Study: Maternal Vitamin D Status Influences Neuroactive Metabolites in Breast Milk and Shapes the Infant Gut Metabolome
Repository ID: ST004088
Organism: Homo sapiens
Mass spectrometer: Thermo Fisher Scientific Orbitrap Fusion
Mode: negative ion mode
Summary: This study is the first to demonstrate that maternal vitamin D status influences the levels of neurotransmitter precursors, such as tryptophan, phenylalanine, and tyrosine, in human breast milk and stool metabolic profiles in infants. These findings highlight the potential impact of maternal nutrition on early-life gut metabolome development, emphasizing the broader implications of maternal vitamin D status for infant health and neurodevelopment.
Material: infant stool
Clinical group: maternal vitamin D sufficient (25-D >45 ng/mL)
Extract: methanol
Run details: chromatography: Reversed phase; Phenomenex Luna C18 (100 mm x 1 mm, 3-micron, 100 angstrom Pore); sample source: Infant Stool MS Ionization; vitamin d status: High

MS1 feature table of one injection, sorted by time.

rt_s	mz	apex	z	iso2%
2132	541.2479	2.8e4	1	-
2133	145.0506	3.4e4	-	-
2133	116.0352	2.3e4	-	-
2133	296.9777	6.2e4	-	-
2134	362.9565	9.0e4	1	-
2134	318.9684	4.9e4	-	-
2134	144.0666	8.1e4	-	-
2135	145.9307	9.1e4	-	-
2135	146.9233	3.9e4	-	-
2137	146.9386	8.4e4	-	-
2138	362.9568	8.3e4	-	-
2138	145.0506	3.7e4	-	-
2139	514.2845	2.7e4	-	-
2139	145.9307	1.0e5	-	-
2139	117.9286	3.8e4	-	-
2140	364.9167	1.9e4	-	-
2141	174.9561	1.0e5	-	-
2142	117.0192	1.1e5	-	-
2142	146.9385	1.1e5	-	-
2143	178.8430	2.3e4	-	-
2143	362.9829	7.4e4	-	-
2143	145.0506	3.7e4	1	-
2143	318.9905	3.5e4	-	-
2143	338.8586	3.1e4	-	-
2143	513.2893	2.5e4	-	-
2144	469.2266	6.7e4	-	-
2145	146.9386	1.2e5	-	-
2146	470.2299	2.0e4	-	-
2146	207.9312	9.3e4	-	-
2148	145.0506	4.0e4	-	-
2148	176.8433	2.8e4	-	-
2148	180.8401	1.8e4	-	-
2149	362.9827	6.5e4	-	-
2149	318.9906	3.3e4	-	-
2151	112.9855	8.0e4	-	-
2151	362.9566	7.7e4	-	-
2151	192.9288	3.8e4	-	-
2153	207.9312	1.1e5	-	-
2153	144.0666	8.9e4	-	-
2153	117.9286	3.4e4	-	-
2153	116.0352	2.7e4	-	-
2153	102.9487	2.4e4	-	-
2156	145.0506	4.1e4	-	-
2156	112.9855	7.4e4	-	-
2156	362.9827	5.0e4	-	-
2156	279.6141	1.8e4	-	-
2157	102.9487	2.7e4	-	-
2157	144.0666	8.7e4	-	-
2157	118.9924	1.8e4	-	-
2159	145.0506	4.5e4	-	-
2160	206.9727	5.6e4	-	-
2161	117.0192	9.9e4	-	-
2161	112.9855	7.9e4	-	-
2161	362.9829	4.7e4	-	-
2161	318.9692	2.6e4	-	-
2163	443.1744	1.9e4	-	-
2164	117.0192	1.0e5	-	-
2164	144.0666	9.3e4	-	-
2165	102.9487	2.8e4	-	-
2168	112.9855	7.7e4	-	-
2168	336.8585	5.7e4	-	-
2169	453.7861	2.0e4	-	-
2169	117.0192	1.0e5	-	-
2169	305.8605	2.8e4	-	-
2170	145.0506	4.9e4	-	-
2170	318.9906	1.8e4	-	-
2171	129.0557	4.2e4	-	-
2172	144.0666	1.0e5	-	-
2172	429.1950	5.8e4	-	-
2172	362.9584	3.2e4	-	-
2172	178.9777	2.8e4	-	-
2173	117.0192	1.0e5	-	-
2173	159.0856	1.8e4	-	-
2175	112.9855	8.4e4	-	-
2175	305.1244	1.8e4	-	-
2175	129.0556	4.8e4	-	-
2175	261.8510	3.6e4	-	-
2176	285.9085	2.4e4	-	-
2177	309.8562	3.9e4	-	-
2178	144.0666	9.0e4	-	-
2178	467.2109	2.6e4	-	-
2178	318.9696	1.8e4	-	-
2179	180.9734	1.9e4	-	-
2179	129.0557	5.1e4	-	-
2179	471.2422	2.9e4	-	-
2179	131.0349	2.7e4	-	-
2180	145.0506	4.6e4	-	-
2180	144.0666	9.3e4	-	-
2180	177.0404	4.1e4	-	-
2181	102.9487	2.7e4	-	-
2182	192.9288	2.8e4	-	-
2182	145.0506	4.5e4	-	-
2182	239.9030	3.5e4	-	-
2182	362.9563	2.8e4	-	-
2182	318.9688	1.8e4	-	-
2183	117.0192	1.1e5	-	-
2183	413.2001	3.0e4	-	-
2184	129.0557	5.2e4	-	-
2185	202.0713	1.8e4	-	-
2186	145.0506	4.9e4	-	-
2186	102.9487	3.0e4	-	-
2186	144.0666	9.4e4	-	-
2186	500.7845	1.9e4	-	-
2187	117.0192	1.0e5	-	-
2189	350.8579	4.2e4	-	-
2189	144.9918	2.6e4	-	-
2189	362.9567	2.2e4	-	-
2190	129.0556	5.4e4	-	-
2191	236.9295	8.3e4	-	-
2192	144.0666	9.7e4	-	-
2192	112.9855	7.9e4	-	-
2193	129.0556	5.5e4	-	-
2193	101.9409	3.2e4	-	-
2194	144.0666	9.4e4	-	-
2194	237.9303	3.5e4	-	-
2194	129.0557	5.8e4	-	-
2195	498.7840	6.8e4	-	-
2195	362.9562	2.2e4	-	-
2195	304.6142	1.8e4	-	-
2196	615.7110	1.8e4	-	-
2198	145.0506	4.8e4	-	-
2199	144.0666	1.0e5	-	-
2199	157.0506	2.9e4	-	-
2201	469.7811	4.6e4	-	-
2201	145.0506	5.0e4	-	-
2202	129.0557	5.7e4	-	-
2202	236.9265	3.9e4	-	-
2204	144.0666	1.0e5	-	-
2204	143.9354	1.9e4	-	-
2204	362.9555	2.0e4	-	-
2205	289.9367	4.7e4	-	-
2206	129.0557	6.1e4	-	-
2206	145.0506	5.2e4	-	-
2207	112.9855	8.0e4	-	-
2208	181.9918	1.8e4	-	-
2209	144.9918	2.9e4	-	-
2209	131.0349	2.6e4	-	-
2210	144.0666	9.4e4	-	-
2211	146.9386	1.1e5	-	-
2212	112.9855	8.1e4	-	-
2212	129.0557	6.3e4	-	-
2216	420.8408	2.4e4	-	-
2217	144.0666	1.0e5	-	-
2217	112.9855	8.4e4	-	-
2217	365.8835	2.1e4	-	-
2218	145.0506	5.2e4	-	-
2219	192.9288	2.1e4	-	-
2220	162.9824	4.8e4	-	-
2221	171.0663	2.7e4	1	-
2221	146.9386	1.1e5	1	-
2221	117.0192	9.9e4	-	-
2223	101.9408	2.8e4	-	-
2228	144.0666	9.9e4	-	-
2229	129.0557	7.6e4	-	-
2229	121.0294	2.5e4	-	-
2233	145.0506	5.0e4	1	-
2236	112.9855	7.8e4	-	-
2236	145.0506	5.5e4	-	-
2236	197.8080	9.2e4	-	-
2240	127.8702	1.9e4	-	-
2241	144.0666	1.0e5	-	-
2241	187.0976	5.2e4	-	-
2242	129.0557	8.0e4	-	-
2243	207.8367	1.1e5	-	-
2243	117.0192	9.6e4	-	-
2243	125.8731	3.5e4	-	-
2244	144.0666	1.0e5	-	-
2244	135.9019	3.3e4	-	-
2244	344.8215	2.0e4	-	-
2245	342.8244	5.1e4	-	-
2246	162.8391	5.0e4	-	-
2246	125.8731	4.5e4	-	-
2246	135.9019	3.8e4	-	-
2246	127.8702	3.0e4	-	-
2246	157.8630	2.0e4	-	-
2246	209.8338	5.4e4	-	-
2246	201.8021	3.1e4	-	-
2246	297.8270	3.0e4	-	-
2247	215.8685	1.1e5	1	67
2247	227.8944	7.5e4	-	-
2247	180.8996	3.0e4	-	-
2247	160.8420	5.4e4	-	-
2247	125.8734	4.0e4	-	-
2247	332.7958	1.8e4	-	-
2248	144.0666	1.0e5	-	-
2248	145.0506	4.9e4	-	-
2249	207.9311	1.1e5	-	-
2252	146.9386	7.4e4	-	-
2252	145.0506	4.9e4	-	-
2256	469.7810	2.5e4	-	-
2257	121.0294	3.0e4	-	-
2257	159.0856	2.1e4	1	-
2258	144.0666	9.3e4	-	-
2258	129.0557	8.5e4	-	-
2259	144.0666	9.4e4	-	-
2259	106.0410	1.8e4	-	-
2260	145.0506	5.1e4	-	-
2261	202.0716	1.8e4	-	-
2263	369.8433	3.7e4	-	-
2263	207.9186	2.8e4	-	-
2263	324.8458	2.8e4	-	-
2263	242.8874	1.8e4	-	-
2263	145.0506	4.4e4	-	-
2263	214.8800	4.0e4	-	-
2264	115.0036	3.5e4	-	-
2264	131.0349	2.6e4	-	-
2264	269.9066	2.5e4	-	-
2264	224.9088	2.4e4	-	-
2264	112.9855	7.6e4	-	-
2266	145.0506	4.5e4	-	-
2267	115.0036	4.2e4	-	-
2269	177.0405	3.6e4	-	-
2270	145.0506	5.0e4	-	-
2270	115.0036	3.9e4	-	-
2271	144.0666	9.8e4	-	-
2271	112.9855	7.6e4	-	-
2271	162.9824	4.5e4	-	-
2271	131.0349	2.5e4	-	-
2272	121.0294	3.4e4	-	-
2274	145.0506	5.1e4	-	-
2275	121.0294	2.9e4	-	-
2276	144.0666	9.7e4	-	-
2276	213.9825	4.2e4	-	-
2277	131.0349	2.7e4	-	-
2278	121.0294	3.4e4	1	-
2278	180.9894	2.4e4	-	-
2278	106.0410	2.3e4	-	-
2279	135.9710	3.0e4	-	-
2280	144.0666	9.4e4	-	-
2282	146.9386	8.4e4	-	-
2282	131.0713	3.0e4	-	-
2282	207.9311	1.1e5	-	-
2282	145.0507	4.6e4	-	-
2285	135.9709	2.8e4	-	-
2287	121.0294	3.3e4	-	-
2288	135.9709	3.3e4	-	-
2289	207.9312	1.0e5	-	-
2289	131.0713	2.9e4	-	-
2289	116.9285	1.2e5	-	-
2291	145.9307	1.2e5	-	-
2292	116.9285	1.2e5	-	-
2293	145.0506	4.6e4	-	-
2293	144.0666	9.4e4	-	-
2293	129.0557	9.2e4	-	-
2295	145.9308	1.2e5	-	-
2295	207.9311	1.0e5	-	-
2295	121.0294	3.4e4	-	-
2296	112.9855	7.8e4	-	-
2296	135.9709	4.4e4	-	-
2296	116.9284	1.2e5	-	-
2296	117.0192	8.7e4	-	-
2298	116.9285	1.2e5	-	-
2299	202.0715	2.0e4	-	-
2300	117.0192	8.4e4	-	-
2300	135.9709	7.3e4	-	-
2301	144.0666	9.0e4	-	-
2301	112.9855	7.7e4	-	-
2301	202.0715	1.8e4	-	-
2302	131.0349	2.9e4	-	-
2303	131.0713	2.9e4	-	-
2303	145.0506	4.8e4	-	-
2304	169.9927	3.1e4	-	-
2304	145.9307	1.2e5	-	-
2305	129.0557	8.6e4	-	-
2305	207.9311	9.4e4	1	-
2305	162.9824	4.5e4	1	-
2306	116.9284	1.2e5	-	-
2307	121.0294	3.7e4	-	-
2307	129.0557	8.9e4	-	-
2308	145.9307	1.2e5	-	-
2310	144.0666	9.1e4	-	-
2310	145.0506	4.4e4	-	-
2311	129.0557	9.3e4	-	-
2311	146.9386	7.9e4	-	-
2312	131.0713	3.1e4	-	-
2313	144.0666	9.3e4	-	-
2313	145.0506	4.8e4	-	-
2314	143.0713	1.8e4	-	-
2314	145.9307	1.1e5	-	-
2315	117.0192	8.9e4	-	-
2315	145.0506	4.4e4	-	-
2316	121.0294	3.7e4	-	-
2316	202.0713	1.8e4	-	-
2317	145.0506	5.3e4	-	-
2320	145.9307	1.1e5	-	-
2320	116.9286	1.0e5	-	-
2320	144.0666	8.9e4	-	-
2321	207.9311	9.0e4	-	-
2321	121.0294	3.7e4	-	-
2322	145.0506	5.0e4	-	-
2324	112.9855	8.4e4	-	-
2325	202.0714	1.8e4	-	-
2325	144.0666	8.8e4	-	-
2325	121.0294	3.9e4	-	-
2326	171.0663	2.8e4	-	-
2327	145.9307	1.1e5	-	-
2327	121.0294	4.0e4	-	-
2328	144.0666	8.8e4	-	-
2328	116.0352	2.3e4	-	-
2330	116.9285	1.0e5	-	-
2332	145.0506	4.9e4	-	-
2332	144.0666	9.0e4	-	-
2332	121.0294	3.6e4	-	-
2333	116.9286	1.1e5	-	-
2334	207.9312	9.0e4	-	-
2334	129.0557	9.4e4	-	-
2335	121.0294	3.9e4	-	-
2336	112.9855	1.2e5	1	-
2337	116.9284	9.9e4	-	-
2337	145.9307	9.7e4	1	-
2337	145.0506	4.7e4	-	-
2338	116.9285	1.0e5	-	-
2338	112.9855	1.1e5	-	-
2340	116.9285	1.1e5	-	-
2340	207.9311	7.8e4	1	-
2340	129.0557	9.3e4	-	-
2341	112.9855	9.6e4	-	-
2341	121.0294	3.7e4	-	-
2342	121.0294	3.9e4	-	-
2344	162.9824	3.3e4	-	-
2345	144.0666	9.0e4	-	-
2345	145.0506	4.9e4	-	-
2345	145.9307	1.0e5	-	-
2345	129.0557	9.4e4	-	-
2345	202.0840	2.3e4	-	-
2345	202.0853	2.3e4	-	-
2345	146.9386	8.0e4	-	-
2348	117.0192	8.5e4	-	-
2348	144.0666	8.8e4	-	-
2349	121.0294	3.8e4	-	-
2351	144.0666	9.2e4	-	-
2352	121.0294	4.1e4	-	-
2352	145.9307	9.7e4	-	-
2354	144.0666	8.5e4	-	-
2355	207.9311	8.3e4	1	-
2357	121.0294	4.1e4	-	-
2357	202.0716	2.0e4	-	-
2358	144.0666	8.8e4	-	-
2359	121.0294	3.9e4	-	-
2361	116.0352	2.5e4	-	-
2364	145.9307	9.2e4	-	-
2365	207.9312	8.1e4	-	-
2366	121.0294	4.1e4	-	-
